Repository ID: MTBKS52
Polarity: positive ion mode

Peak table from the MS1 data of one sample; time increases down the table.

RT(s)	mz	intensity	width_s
368	111.522	1.3e1	3
368	141.959	6.3e1	15
371	100.509	2.1e1	16
372	171.993	1.8e1	8
372	241.887	1.3e1	3
373	159.968	2.1e1	4
373	114.970	1.8e1	10
374	110.017	2.4e1	17
374	158.005	1.3e1	6
374	115.075	2.3e1	3
377	331.078	1.5e1	4
377	141.960	6.2e1	19
377	689.209	5.9e1	5
377	111.983	3.0e1	16
378	179.145	4.8e1	4
378	117.938	1.3e1	4
378	169.976	2.1e1	3
379	197.156	2.2e1	4
379	139.989	1.6e1	6
379	112.955	1.6e1	5
379	159.965	2.2e1	7
381	457.112	2.6e1	4
382	515.113	1.3e1	5
382	115.966	2.1e1	11
383	743.210	1.6e1	4
384	778.234	5.7e1	5
384	556.158	5.2e1	4
384	803.222	4.3e1	3
384	806.200	3.4e1	4
384	1580.463	3.3e1	3
384	799.252	3.1e1	3
384	871.180	1.6e1	4
384	825.289	1.3e1	3
384	574.191	1.2e1	4
384	281.226	3.6e1	4
384	832.155	2.7e1	5
385	833.144	2.2e1	2
385	155.000	1.6e1	6
385	112.962	2.3e1	7
387	169.981	2.2e1	5
387	149.954	1.2e1	3
388	195.138	2.2e1	4
388	114.970	1.9e1	15
388	171.995	1.8e1	5
388	139.991	1.6e1	7
389	156.970	1.7e1	5
389	186.958	6.0e1	4
389	110.019	2.7e1	19
389	145.932	1.9e1	12
390	154.987	2.2e1	9
390	143.962	1.7e1	10
390	847.241	1.2e1	3
391	111.980	3.2e1	5
393	241.879	2.0e1	3
393	186.958	5.7e1	16
397	567.324	2.2e1	3
397	182.986	1.4e1	5
397	139.986	1.9e1	9
398	141.958	4.9e1	5
398	549.307	2.2e1	5
398	157.999	1.5e1	12
400	171.992	1.8e1	8
400	112.018	3.2e1	7
401	145.927	1.3e1	5
401	141.961	6.0e1	5
401	156.968	1.6e1	8
402	100.509	1.9e1	3
403	115.965	2.7e1	18
403	112.015	4.9e1	5
405	141.964	5.5e1	8
405	171.997	2.1e1	4
406	184.976	1.5e1	5
407	171.992	1.8e1	4
408	112.015	4.2e1	7
408	145.937	2.2e1	6
408	114.967	1.8e1	7
409	110.016	2.7e1	9
409	115.966	2.8e1	13
411	169.980	2.2e1	13
411	182.977	1.7e1	5
411	110.015	2.3e1	5
412	143.960	1.7e1	19
412	100.508	2.1e1	6
412	156.974	1.4e1	3
413	241.878	1.4e1	5
413	186.959	5.5e1	6
413	599.180	2.3e1	3
414	159.968	1.8e1	7
414	111.522	1.6e1	7
415	111.981	3.2e1	13
417	145.930	2.0e1	3
418	171.992	2.2e1	11
420	599.308	6.7e1	6
420	111.986	3.4e1	3
420	115.969	2.3e1	5
420	285.171	1.8e1	5
421	112.959	2.2e1	16
421	114.970	2.2e1	7
422	110.019	3.2e1	12
422	186.956	6.1e1	13
425	332.090	6.2e1	3
425	110.021	2.3e1	4
425	169.974	2.3e1	4
426	184.986	1.4e1	4
427	186.959	5.9e1	7
428	266.059	6.1e1	6
429	383.149	6.2e1	2
429	307.086	4.1e1	6
429	267.063	2.6e1	5
429	135.113	1.5e1	4
429	111.984	2.9e1	6
430	383.158	7.1e1	6
430	385.159	3.7e1	5
430	159.966	2.2e1	10
430	156.963	1.3e1	6
431	171.994	2.1e1	10
432	675.232	1.5e1	5
432	115.966	2.8e1	14
432	100.509	2.5e1	26
433	497.148	2.2e1	5
433	661.301	1.6e1	5
436	186.959	6.8e1	13
436	110.017	3.4e1	27
437	141.960	6.2e1	38
437	159.966	2.0e1	4
437	182.985	1.9e1	8
437	158.002	1.5e1	6
438	186.956	5.8e1	3
438	145.928	2.0e1	6
440	258.891	1.7e1	5
440	184.987	1.7e1	3
441	139.988	2.2e1	7
441	111.984	3.7e1	16
441	169.977	2.6e1	11
442	145.933	2.1e1	5
442	258.886	1.8e1	7
443	141.959	6.0e1	20
443	396.223	4.6e1	7
443	432.113	2.8e1	6
443	127.040	1.7e1	3
443	301.970	1.5e1	4
444	401.177	5.0e1	3
444	112.960	1.6e1	3
446	184.980	1.9e1	4
447	114.970	1.5e1	8
447	145.928	1.4e1	4
448	100.506	2.1e1	8
448	154.992	1.8e1	12
450	165.129	6.7e1	3
450	323.081	6.4e1	5
450	147.116	6.0e1	8
450	112.955	2.4e1	3
450	279.100	1.7e1	4
451	285.070	2.5e1	4
451	283.060	2.5e1	3
452	165.127	5.5e1	5
453	159.970	1.3e1	4
453	184.989	1.7e1	7
454	362.290	3.4e1	5
454	149.132	5.2e1	7
454	613.293	2.0e1	3
454	111.520	1.9e1	8
454	507.379	1.4e1	4
454	718.406	1.3e1	4
454	736.382	1.3e1	4
455	278.217	2.8e1	6
455	159.122	2.3e1	4
455	389.161	1.8e1	9
455	385.164	6.5e1	6
455	367.147	2.6e1	4
456	111.982	3.7e1	10
456	115.966	2.7e1	10
456	139.989	1.8e1	10
457	158.005	1.2e1	6
458	387.167	3.0e1	4
458	112.957	1.7e1	7
459	427.200	1.3e1	5
460	133.101	5.1e1	7
460	105.069	2.3e1	8
460	139.984	1.6e1	9
460	123.077	1.4e1	4
460	496.209	1.3e1	4
461	162.137	5.4e1	7
461	268.077	4.4e1	9
461	137.134	4.4e1	7
461	505.231	1.3e1	4
461	119.086	4.1e1	7
461	272.081	1.9e1	6
462	280.098	3.0e1	8
462	121.099	2.2e1	5
462	236.076	1.6e1	4
462	740.366	1.2e1	5
463	143.963	1.3e1	4
464	297.096	1.3e1	4
464	277.097	2.1e1	3
465	271.087	6.8e1	3
465	171.995	1.6e1	3
466	186.956	6.1e1	5
466	112.962	1.8e1	3
466	154.986	2.8e1	4
466	156.965	1.5e1	8
468	171.991	2.3e1	7
468	112.954	1.7e1	4
468	141.960	7.0e1	23
468	139.986	2.7e1	9
469	111.518	1.4e1	3
469	241.885	2.9e1	4
470	100.508	2.5e1	17
472	169.977	2.5e1	12
472	552.324	1.7e1	7
472	117.937	1.3e1	5
473	154.993	2.2e1	5
473	145.929	2.0e1	6
473	115.968	2.4e1	9
474	567.315	7.2e1	11
474	258.888	2.2e1	8
474	602.354	1.5e1	7
475	638.236	7.1e1	6
475	111.520	1.6e1	11
476	301.248	3.8e1	9
476	140.996	1.2e1	5
476	301.252	4.1e1	8
476	607.313	3.3e1	8
478	145.935	1.9e1	4
478	241.885	2.3e1	15
478	299.232	1.3e1	4
479	302.262	1.5e1	3
480	186.958	6.7e1	27
485	154.992	2.9e1	6
485	139.986	2.4e1	10
485	143.957	1.9e1	5
485	149.954	1.4e1	4
486	258.885	1.7e1	6
488	149.028	1.7e1	8
488	100.506	3.0e1	4
488	171.989	1.8e1	6
488	115.962	1.6e1	4
491	141.957	6.3e1	4
492	114.971	1.9e1	8
492	169.980	1.9e1	3
492	258.883	1.7e1	10
493	156.964	1.8e1	9
494	110.018	4.1e1	14
494	111.519	1.8e1	11
494	139.990	2.3e1	6
495	112.961	1.7e1	5
498	184.985	2.7e1	10
498	115.965	3.7e1	29
498	159.967	2.1e1	9
499	114.972	1.5e1	9
500	169.978	3.0e1	5
500	158.001	1.3e1	4
501	159.963	2.1e1	4
501	157.997	1.5e1	7
501	111.984	3.9e1	25
502	141.962	6.9e1	24
502	182.985	2.2e1	6
502	156.974	2.1e1	5
503	169.973	2.6e1	4
503	139.987	2.7e1	8
506	112.964	2.3e1	3
510	111.518	1.8e1	9
510	126.960	1.4e1	3
511	140.993	1.3e1	8
512	154.987	2.7e1	6
513	141.958	6.6e1	16
513	303.886	1.8e1	3
513	145.932	2.1e1	14
514	143.958	3.0e1	7
514	159.966	2.1e1	5
515	111.522	1.9e1	5
515	169.979	2.3e1	15
515	171.992	1.8e1	3
516	100.508	2.9e1	22
518	115.967	2.3e1	5
519	111.985	2.9e1	5
519	154.991	2.6e1	5
521	110.018	4.1e1	42
521	111.519	2.0e1	6
521	114.971	1.6e1	14
521	113.016	1.6e1	3
521	258.879	1.3e1	6
522	145.927	1.7e1	5
523	186.956	6.3e1	9
523	182.977	2.1e1	5
524	149.952	1.4e1	4
524	139.984	2.3e1	4
524	115.964	2.1e1	7
524	159.961	1.5e1	5
524	113.012	1.2e1	3
525	154.989	2.4e1	2
525	303.889	1.8e1	7
526	111.985	3.6e1	4
528	139.988	3.4e1	10
529	171.994	2.5e1	7
529	112.517	1.3e1	11
531	154.987	2.4e1	3
531	182.975	2.1e1	4
531	112.960	1.9e1	6
532	141.959	6.8e1	9
532	101.069	1.3e1	4
535	186.956	5.8e1	7
535	159.966	2.1e1	5
537	143.962	2.1e1	4
537	113.017	1.4e1	10
539	184.985	2.9e1	6
539	258.888	2.4e1	11
540	139.985	3.8e1	10
540	114.970	1.8e1	10
540	112.958	2.3e1	8
542	267.125	7.1e1	10
542	489.103	2.9e1	5
542	321.050	1.3e1	9
542	486.098	5.5e1	15
542	323.040	1.4e1	2
543	790.385	4.8e1	11
543	171.994	1.6e1	3
543	790.369	4.1e1	4
544	121.065	6.8e1	17
544	419.233	6.2e1	7
544	113.017	1.6e1	6
544	147.063	1.6e1	6
545	425.135	3.5e1	13
545	467.231	3.0e1	6
546	795.328	5.0e1	7
546	111.519	1.6e1	3
546	112.518	1.3e1	3
546	101.068	1.4e1	8
547	281.104	3.8e1	4
547	420.225	1.6e1	6
548	366.038	2.0e1	11
549	186.957	6.9e1	4
549	169.983	2.6e1	2
549	154.992	2.4e1	5
549	145.932	2.3e1	11
549	411.179	1.4e1	3
550	241.885	2.1e1	6
550	114.968	1.7e1	5
550	369.171	2.5e1	6
550	143.958	2.1e1	7
551	100.509	3.7e1	47
551	425.129	2.9e1	5
552	258.890	1.6e1	4
552	790.372	2.8e1	6
553	267.122	5.4e1	3
553	795.334	3.3e1	4
553	169.979	1.8e1	3
554	154.995	1.7e1	3
554	791.388	1.4e1	4
554	467.237	2.8e1	4
554	405.214	1.7e1	3
555	182.978	2.4e1	8
555	141.958	6.4e1	13
555	281.105	2.2e1	5
555	111.522	1.8e1	7
555	171.992	1.4e1	3
557	158.003	1.2e1	6
559	143.962	2.6e1	9
559	114.971	1.4e1	7
560	111.518	2.5e1	13
560	126.964	1.2e1	4
561	186.958	6.9e1	7
561	117.957	2.0e1	4
561	303.888	1.5e1	3
561	111.984	3.7e1	42
561	241.888	3.6e1	6
562	241.882	2.9e1	5
562	169.978	2.6e1	6
563	184.988	2.7e1	8
564	142.967	1.3e1	6
565	143.960	2.4e1	10
567	144.981	1.2e1	3
568	114.967	1.5e1	7
569	139.987	3.6e1	25
570	184.982	2.8e1	7
570	156.969	1.6e1	4
571	171.993	1.6e1	12
572	115.965	3.3e1	39
573	130.965	5.7e1	2
573	145.927	1.9e1	5
574	113.017	1.6e1	14
575	149.954	1.4e1	4
576	113.012	1.5e1	4
577	141.957	5.6e1	4
577	154.989	2.3e1	9
578	303.890	1.7e1	9
579	143.958	2.4e1	7
579	114.967	1.3e1	4
580	128.954	6.2e1	5
581	184.985	2.3e1	5
582	169.980	2.4e1	14
583	159.966	1.8e1	5
583	113.014	1.6e1	4
583	186.960	7.0e1	27
584	241.886	3.0e1	19
584	182.981	2.5e1	3
584	158.002	1.3e1	7
587	140.993	1.5e1	10
588	139.989	3.7e1	11
588	143.955	1.7e1	3
